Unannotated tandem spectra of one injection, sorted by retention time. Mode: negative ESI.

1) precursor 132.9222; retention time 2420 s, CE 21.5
mz <- c(100.9321, 115.9193, 116.9196, 132.9222)
abundance <- c(10, 100, 3, 22)

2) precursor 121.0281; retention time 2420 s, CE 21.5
mz <- c(70.6645, 94.0283, 121.0281)
abundance <- c(17, 5, 100)

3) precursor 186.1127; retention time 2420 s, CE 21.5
mz <- c(125.0959, 139.8880, 142.8970, 158.8920, 186.1126)
abundance <- c(67, 4, 10, 15, 100)

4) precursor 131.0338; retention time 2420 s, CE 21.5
mz <- c(85.0642, 87.0436, 98.9378, 99.9246, 113.9248, 122.9029, 131.0335)
abundance <- c(8, 24, 5, 23, 100, 3, 10)

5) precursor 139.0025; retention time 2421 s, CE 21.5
mz <- c(111.0075, 139.0025)
abundance <- c(100, 92)

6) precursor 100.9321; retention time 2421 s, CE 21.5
mz <- c(99.9243, 100.9015, 100.9246, 100.9322, 100.9659)
abundance <- c(28, 1, 22, 100, 1)

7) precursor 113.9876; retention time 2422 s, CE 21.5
mz <- c(50.9353, 62.0377, 64.9726, 68.9942, 69.9975, 97.9298, 113.9877)
abundance <- c(5, 5, 5, 69, 66, 100, 16)

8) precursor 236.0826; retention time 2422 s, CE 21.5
mz <- c(91.9300, 103.9185, 145.9305, 174.0085, 176.0244, 178.0401, 181.7894, 190.9283, 195.1721, 236.0830)
abundance <- c(14, 45, 16, 28, 79, 100, 14, 17, 14, 20)

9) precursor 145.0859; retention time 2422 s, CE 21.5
mz <- c(83.0486, 99.9244, 100.9321, 101.0590, 101.9321, 115.9193, 116.9193, 116.9272)
abundance <- c(2, 6, 86, 2, 8, 100, 11, 4)

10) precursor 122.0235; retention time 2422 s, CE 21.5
mz <- c(59.1816, 69.1626, 69.1668, 71.2582, 73.1260, 75.1129, 94.0284, 97.2680, 99.6794, 122.0234)
abundance <- c(5, 25, 100, 5, 5, 5, 21, 12, 6, 68)

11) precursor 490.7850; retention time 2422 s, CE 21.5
mz <- c(140.1738, 192.9277, 193.9258, 208.2615, 209.1558, 298.8664, 324.1822, 377.0939, 482.9421)
abundance <- c(41, 57, 100, 35, 38, 61, 38, 43, 43)

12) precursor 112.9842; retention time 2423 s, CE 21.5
mz <- c(68.9942, 112.9842)
abundance <- c(100, 9)

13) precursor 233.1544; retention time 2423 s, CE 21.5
mz <- c(57.0443, 83.0488, 159.0644, 188.9413, 205.8816, 233.1542)
abundance <- c(1, 2, 1, 3, 1, 100)

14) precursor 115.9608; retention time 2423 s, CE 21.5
mz <- c(99.9243, 115.9601)
abundance <- c(100, 6)

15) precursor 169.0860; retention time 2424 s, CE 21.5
mz <- c(71.0488, 83.0487, 97.0641, 123.0809, 125.0959, 169.0861)
abundance <- c(8, 5, 6, 5, 100, 46)

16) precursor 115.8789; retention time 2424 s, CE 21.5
mz <- c(70.6653, 99.9243, 115.8813)
abundance <- c(13, 100, 6)

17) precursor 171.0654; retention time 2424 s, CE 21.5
mz <- c(59.0124, 109.0644, 127.0754, 171.0654)
abundance <- c(9, 16, 100, 63)

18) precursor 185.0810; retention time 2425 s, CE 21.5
mz <- c(99.9241, 113.9018, 116.9269, 123.0801, 125.0959, 140.8985, 141.0908, 156.8939, 185.0819)
abundance <- c(17, 9, 12, 13, 24, 48, 100, 86, 77)

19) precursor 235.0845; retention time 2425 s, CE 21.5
mz <- c(70.9471, 90.9321, 103.9187, 106.9270, 134.8936, 145.0154, 146.9585, 190.8622, 199.8502)
abundance <- c(14, 23, 26, 23, 38, 46, 34, 17, 100)

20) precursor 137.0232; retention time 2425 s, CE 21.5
mz <- c(93.0332, 98.0585, 99.9244, 102.9342, 137.0233)
abundance <- c(100, 15, 17, 16, 80)

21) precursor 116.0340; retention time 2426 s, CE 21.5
mz <- c(99.9243)
abundance <- c(100)

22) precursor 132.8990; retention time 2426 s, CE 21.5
mz <- c(100.9321, 115.9193, 116.9195, 132.8996)
abundance <- c(7, 100, 4, 3)

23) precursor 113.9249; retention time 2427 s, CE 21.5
mz <- c(68.9942, 69.9975, 74.0877, 92.9897, 97.9299, 113.9248)
abundance <- c(11, 9, 1, 1, 11, 100)

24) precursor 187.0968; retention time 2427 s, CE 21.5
mz <- c(125.0958, 126.0995, 142.8967, 143.0702, 143.1063, 143.8979, 158.8921, 159.8930, 169.0863, 187.0968)
abundance <- c(46, 2, 3, 2, 1, 5, 6, 7, 1, 100)

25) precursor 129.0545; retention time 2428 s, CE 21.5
mz <- c(70.9391, 84.9372, 84.9837, 85.0280, 99.9244, 101.0230, 129.0546)
abundance <- c(100, 31, 40, 68, 100, 31, 26)

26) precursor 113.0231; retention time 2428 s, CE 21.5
mz <- c(68.9942)
abundance <- c(100)

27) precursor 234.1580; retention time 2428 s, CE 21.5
mz <- c(66.6168, 70.6949, 145.0163, 178.2949, 199.8502, 234.1578)
abundance <- c(7, 44, 6, 7, 23, 100)

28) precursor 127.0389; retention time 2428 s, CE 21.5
mz <- c(57.9457, 83.0487, 87.8837, 115.9106, 123.1443, 127.0385)
abundance <- c(37, 100, 38, 36, 40, 46)

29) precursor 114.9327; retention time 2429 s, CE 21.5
mz <- c(68.9941, 97.9298, 99.9243, 114.9327)
abundance <- c(5, 8, 73, 100)

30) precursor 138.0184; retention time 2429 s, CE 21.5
mz <- c(77.0563, 108.0203, 138.0184)
abundance <- c(5, 10, 100)

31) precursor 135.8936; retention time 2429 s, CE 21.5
mz <- c(64.0342, 99.9244, 135.8935)
abundance <- c(3, 6, 100)

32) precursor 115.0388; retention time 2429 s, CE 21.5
mz <- c(68.9942, 97.9298, 99.9243)
abundance <- c(3, 9, 100)

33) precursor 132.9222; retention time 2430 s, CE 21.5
mz <- c(100.9321, 115.9193, 116.9194, 132.9222)
abundance <- c(9, 100, 4, 19)

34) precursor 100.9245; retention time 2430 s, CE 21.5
mz <- c(99.9243, 100.9246, 100.9321, 100.9649)
abundance <- c(31, 27, 100, 1)

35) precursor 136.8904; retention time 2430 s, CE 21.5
mz <- c(93.0332, 136.8905)
abundance <- c(5, 100)

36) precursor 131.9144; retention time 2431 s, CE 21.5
mz <- c(99.9245, 100.9321, 115.9193)
abundance <- c(6, 6, 100)

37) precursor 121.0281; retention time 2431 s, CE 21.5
mz <- c(61.2555, 70.6311, 70.6352, 78.5160, 83.3541, 83.3595, 94.0282, 121.0281)
abundance <- c(4, 10, 11, 3, 3, 3, 6, 100)

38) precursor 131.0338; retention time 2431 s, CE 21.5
mz <- c(85.0645, 87.0437, 98.9376, 99.9243, 113.9248, 131.0336)
abundance <- c(9, 26, 7, 25, 100, 12)

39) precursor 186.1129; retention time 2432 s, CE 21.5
mz <- c(69.8793, 96.1173, 108.8858, 125.0957, 127.8882, 141.9038, 142.8970, 143.0700, 158.8919, 186.1125)
abundance <- c(3, 3, 3, 77, 3, 4, 6, 3, 12, 100)

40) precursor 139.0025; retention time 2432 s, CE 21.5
mz <- c(72.9888, 111.0073, 139.0026)
abundance <- c(24, 53, 100)

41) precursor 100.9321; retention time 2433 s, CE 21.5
mz <- c(70.3408, 100.9321)
abundance <- c(2, 100)

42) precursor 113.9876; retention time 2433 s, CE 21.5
mz <- c(68.9942, 69.9976, 97.9298, 113.9875)
abundance <- c(81, 68, 100, 16)

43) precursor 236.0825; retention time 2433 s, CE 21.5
mz <- c(87.9237, 91.9299, 103.8587, 103.9188, 174.0082, 176.0244, 178.0400, 199.8505, 200.8498, 236.0832)
abundance <- c(20, 29, 15, 45, 30, 72, 100, 23, 17, 18)

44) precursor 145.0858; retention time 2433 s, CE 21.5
mz <- c(70.9354, 70.9395, 83.0487, 99.9244, 100.9321, 101.0593, 101.9323, 115.9193, 116.9195, 116.9272)
abundance <- c(2, 5, 3, 7, 88, 3, 12, 100, 9, 6)

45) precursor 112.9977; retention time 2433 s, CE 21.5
mz <- c(68.9942)
abundance <- c(100)

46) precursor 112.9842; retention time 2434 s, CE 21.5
mz <- c(68.9942, 112.9842)
abundance <- c(100, 9)

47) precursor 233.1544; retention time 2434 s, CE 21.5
mz <- c(59.9040, 83.0490, 138.9818, 157.1761, 188.9413, 227.0963, 233.1542)
abundance <- c(1, 1, 1, 1, 2, 1, 100)

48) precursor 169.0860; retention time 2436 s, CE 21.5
mz <- c(70.0320, 71.0487, 79.9218, 125.0596, 125.0958, 169.0861)
abundance <- c(42, 9, 4, 5, 100, 46)

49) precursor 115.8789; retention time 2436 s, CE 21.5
mz <- c(69.3369, 99.9243, 115.8798)
abundance <- c(42, 100, 6)

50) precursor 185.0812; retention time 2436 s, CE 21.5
mz <- c(58.9273, 99.9244, 113.0952, 123.0805, 125.0958, 140.8985, 141.0911, 156.8938, 185.0810)
abundance <- c(8, 22, 11, 12, 31, 58, 100, 75, 71)

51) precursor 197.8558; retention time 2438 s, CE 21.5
mz <- c(69.1641, 69.1683, 79.4213, 80.4255, 97.2664, 99.9244, 197.8559)
abundance <- c(73, 24, 4, 4, 10, 5, 100)

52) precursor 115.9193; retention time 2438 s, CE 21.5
mz <- c(70.9204, 99.9243, 100.9245, 115.9193)
abundance <- c(2, 12, 1, 100)

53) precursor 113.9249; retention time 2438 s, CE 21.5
mz <- c(68.9942, 69.9976, 70.0284, 97.9298, 97.9708, 113.9249)
abundance <- c(12, 11, 1, 11, 1, 100)

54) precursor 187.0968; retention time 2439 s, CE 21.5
mz <- c(113.9246, 116.9266, 125.0959, 126.0993, 142.8969, 143.8978, 158.8920, 159.8923, 169.0862, 187.0968)
abundance <- c(3, 1, 44, 2, 5, 5, 8, 10, 2, 100)

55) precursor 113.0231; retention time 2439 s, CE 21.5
mz <- c(68.9942)
abundance <- c(100)

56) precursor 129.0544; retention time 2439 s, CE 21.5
mz <- c(84.9372, 84.9835, 85.0281, 99.9243, 101.0229, 129.0548)
abundance <- c(21, 39, 47, 100, 31, 36)

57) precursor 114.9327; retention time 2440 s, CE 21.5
mz <- c(68.9943, 97.9298, 99.9243, 114.9327)
abundance <- c(3, 11, 82, 100)

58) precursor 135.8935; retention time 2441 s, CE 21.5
mz <- c(54.4414, 56.8565, 70.3608, 89.4418, 97.2684, 99.9243, 111.0619, 135.8935)
abundance <- c(6, 5, 50, 5, 6, 7, 5, 100)

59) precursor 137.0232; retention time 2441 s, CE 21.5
mz <- c(93.0330, 137.0231)
abundance <- c(63, 100)

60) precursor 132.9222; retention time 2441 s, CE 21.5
mz <- c(100.9321, 115.9193, 116.9196, 132.9222)
abundance <- c(9, 100, 5, 19)

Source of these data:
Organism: Solanum lycopersicum
Acquired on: Thermo Q Exactive Plus Orbitrap
Sample: method: C30 reversed phase, negative mode; treatment: hypoxia (48 h waterlogging); material: roots; extract: isopropanol/chloroform/methanol lipid extraction; strain: Moneymaker; chromatography: Reversed phase; Thermo Accucore C30 (150 x 2.1mm,2.6um)
Study: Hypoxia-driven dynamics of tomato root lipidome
